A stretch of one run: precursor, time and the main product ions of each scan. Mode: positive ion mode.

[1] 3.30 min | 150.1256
77.9084 (8) / 103.0487 (9) / 107.0813 (17) / 120.0797 (30) / 121.0893 (9) / 134.0964 (38) / 135.1040 (100) / 137.1022 (10) / 148.1110 (9) / 150.1271 (21)

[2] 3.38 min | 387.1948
116.0712 (100) / 117.0758 (44) / 120.0864 (38) / 171.1137 (63) / 196.0611 (38) / 213.0855 (36) / 217.1369 (33) / 245.1310 (31) / 296.1630 (38) / 342.1876 (38)

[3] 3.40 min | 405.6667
245.1265 (15) / 286.1346 (23) / 294.8643 (18) / 323.0275 (22) / 339.1301 (17) / 342.9672 (14) / 360.1574 (17) / 362.2643 (16) / 383.6519 (100) / 384.1609 (45)

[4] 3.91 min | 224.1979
96.0788 (6) / 101.9491 (10) / 118.1142 (8) / 208.1683 (7) / 208.2036 (10) / 208.2343 (7) / 210.1867 (10) / 215.1946 (11) / 222.1841 (9) / 224.2011 (100)

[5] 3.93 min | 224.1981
96.0856 (7) / 101.9502 (11) / 138.9917 (7) / 142.9733 (9) / 167.1442 (7) / 176.0654 (6) / 208.2057 (11) / 209.2063 (15) / 215.2016 (7) / 224.1988 (100)

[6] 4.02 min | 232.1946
99.9902 (15) / 154.1338 (14) / 170.9531 (15) / 185.9360 (16) / 195.0715 (18) / 195.1794 (14) / 195.2077 (18) / 208.2043 (24) / 209.1934 (100) / 223.1907 (87)

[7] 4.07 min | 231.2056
127.9981 (17) / 154.1415 (17) / 185.0472 (18) / 189.9497 (20) / 208.1826 (15) / 209.2018 (18) / 217.2031 (16) / 222.2031 (22) / 224.2032 (22) / 231.2059 (100)

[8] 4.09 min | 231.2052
97.9929 (9) / 110.1091 (8) / 121.1045 (8) / 148.0818 (10) / 179.0271 (9) / 209.1986 (12) / 222.1950 (14) / 224.2068 (11) / 226.1780 (9) / 231.2075 (100)

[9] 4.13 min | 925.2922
130.0594 (13) / 291.1637 (13) / 632.8597 (11) / 770.9514 (19) / 816.1844 (14) / 850.6839 (14) / 922.0082 (100) / 922.9951 (46) / 923.2748 (14) / 923.3239 (14)

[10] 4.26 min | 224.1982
107.0836 (7) / 118.1143 (5) / 119.1222 (5) / 208.2080 (7) / 210.1833 (11) / 211.1906 (8) / 215.1937 (19) / 220.2070 (7) / 222.1811 (6) / 224.2000 (100)

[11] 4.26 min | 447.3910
107.9689 (11) / 212.1919 (15) / 218.1312 (11) / 218.9079 (10) / 222.1877 (15) / 222.2212 (11) / 222.9041 (11) / 224.1985 (9) / 429.3829 (16) / 447.3939 (100)

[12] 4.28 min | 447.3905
152.0387 (88) / 170.0881 (78) / 210.1803 (75) / 221.1482 (74) / 282.1813 (84) / 291.9038 (88) / 307.0340 (78) / 389.1592 (93) / 429.3823 (75) / 430.4149 (100)

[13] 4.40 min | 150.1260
91.0593 (5) / 103.0540 (8) / 109.0863 (4) / 115.0574 (5) / 117.0654 (5) / 120.0812 (13) / 134.0965 (24) / 135.1043 (100) / 136.1083 (13) / 150.1264 (17)

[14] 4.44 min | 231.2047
107.0836 (9) / 114.9179 (11) / 181.9983 (9) / 186.9774 (9) / 192.9377 (9) / 205.0220 (9) / 220.1848 (10) / 222.2001 (17) / 224.1995 (16) / 231.2077 (100)

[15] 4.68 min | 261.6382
91.0521 (71) / 105.0748 (73) / 209.1372 (87) / 213.1656 (75) / 222.1409 (79) / 223.1328 (73) / 231.1439 (100) / 244.1369 (99) / 253.1324 (76) / 258.8704 (73)

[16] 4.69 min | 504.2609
110.0717 (5) / 185.0826 (5) / 244.0672 (6) / 291.1240 (5) / 349.9947 (5) / 429.2249 (6) / 486.2633 (18) / 486.5920 (6) / 487.7693 (5) / 504.2644 (100)

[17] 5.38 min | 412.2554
183.0401 (38) / 197.0596 (25) / 201.0528 (75) / 211.0752 (100) / 212.0735 (22) / 216.0779 (20) / 225.0869 (41) / 229.0846 (30) / 243.0994 (37) / 285.1465 (99)

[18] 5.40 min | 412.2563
183.0427 (39) / 191.0660 (33) / 197.0528 (31) / 201.0538 (56) / 211.0759 (95) / 225.0880 (28) / 229.0833 (76) / 243.1021 (49) / 285.1491 (100) / 286.1503 (58)

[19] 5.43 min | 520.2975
101.9547 (17) / 107.1453 (16) / 199.2032 (46) / 283.2254 (22) / 337.2338 (28) / 389.1243 (15) / 458.2575 (14) / 461.2255 (100) / 462.2300 (24) / 463.2300 (19)

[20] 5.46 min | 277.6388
94.0658 (67) / 123.1150 (65) / 126.0024 (59) / 162.0007 (59) / 188.9613 (54) / 202.0495 (57) / 207.0591 (59) / 212.9492 (100) / 259.1080 (55) / 262.8245 (62)

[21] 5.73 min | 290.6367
104.1088 (54) / 112.9943 (33) / 125.0009 (34) / 162.9478 (37) / 166.0626 (38) / 180.9554 (34) / 181.0234 (31) / 184.0733 (100) / 240.0235 (32) / 240.1002 (29)

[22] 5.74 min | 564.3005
105.0710 (7) / 117.0665 (8) / 146.9816 (100) / 359.2562 (21) / 360.2585 (10) / 381.2399 (21) / 505.2296 (44) / 506.2414 (15) / 507.2625 (11) / 564.3021 (8)

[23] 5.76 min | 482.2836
95.0875 (23) / 109.0992 (26) / 143.0677 (21) / 155.0709 (21) / 184.0715 (100) / 217.1895 (31) / 235.2034 (22) / 249.2243 (29) / 283.2234 (47) / 309.2397 (18)

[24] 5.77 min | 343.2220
72.9489 (10) / 96.0916 (10) / 97.0595 (11) / 109.0642 (11) / 111.0593 (11) / 147.0762 (21) / 165.1232 (10) / 179.1413 (100) / 180.1448 (20) / 226.1333 (12)

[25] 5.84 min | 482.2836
98.9849 (49) / 151.1454 (33) / 155.0091 (68) / 161.1289 (33) / 184.0733 (57) / 235.2039 (100) / 249.2213 (32) / 283.2217 (37) / 309.2403 (49) / 341.2654 (32)

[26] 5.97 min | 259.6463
104.1067 (87) / 112.9920 (62) / 121.0147 (35) / 129.0539 (42) / 131.0009 (57) / 154.9416 (60) / 180.9575 (62) / 184.0732 (100) / 199.0387 (39) / 228.9700 (57)

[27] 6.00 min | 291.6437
104.1069 (27) / 124.9984 (48) / 131.0017 (23) / 162.9455 (37) / 163.0202 (22) / 180.9592 (23) / 181.0249 (40) / 184.0730 (100) / 192.9560 (32) / 240.0969 (56)

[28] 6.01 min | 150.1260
94.0640 (9) / 106.0635 (5) / 107.0842 (6) / 115.0572 (4) / 118.0644 (8) / 120.0801 (20) / 134.0959 (38) / 135.1039 (100) / 136.1062 (12) / 150.1272 (16)

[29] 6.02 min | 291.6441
117.9952 (18) / 124.9998 (37) / 139.0292 (19) / 158.0352 (30) / 166.0549 (18) / 179.0353 (19) / 184.0715 (100) / 192.9576 (19) / 240.0995 (37) / 254.9944 (19)

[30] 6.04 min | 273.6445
104.1088 (61) / 112.9917 (46) / 130.9988 (47) / 156.0337 (46) / 162.9484 (61) / 181.0204 (40) / 184.0745 (78) / 210.9664 (40) / 240.0278 (41) / 240.0985 (100)

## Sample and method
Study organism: Scleractinia
Instrument: maXis
Preparation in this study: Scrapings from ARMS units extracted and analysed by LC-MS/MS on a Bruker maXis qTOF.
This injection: method: maXis qTOF LC-MS; material: ARMS unit scrapings; setting: coral reef with pH gradient, Papua New Guinea
Project: Papua New Guinea pH gradient ARMS
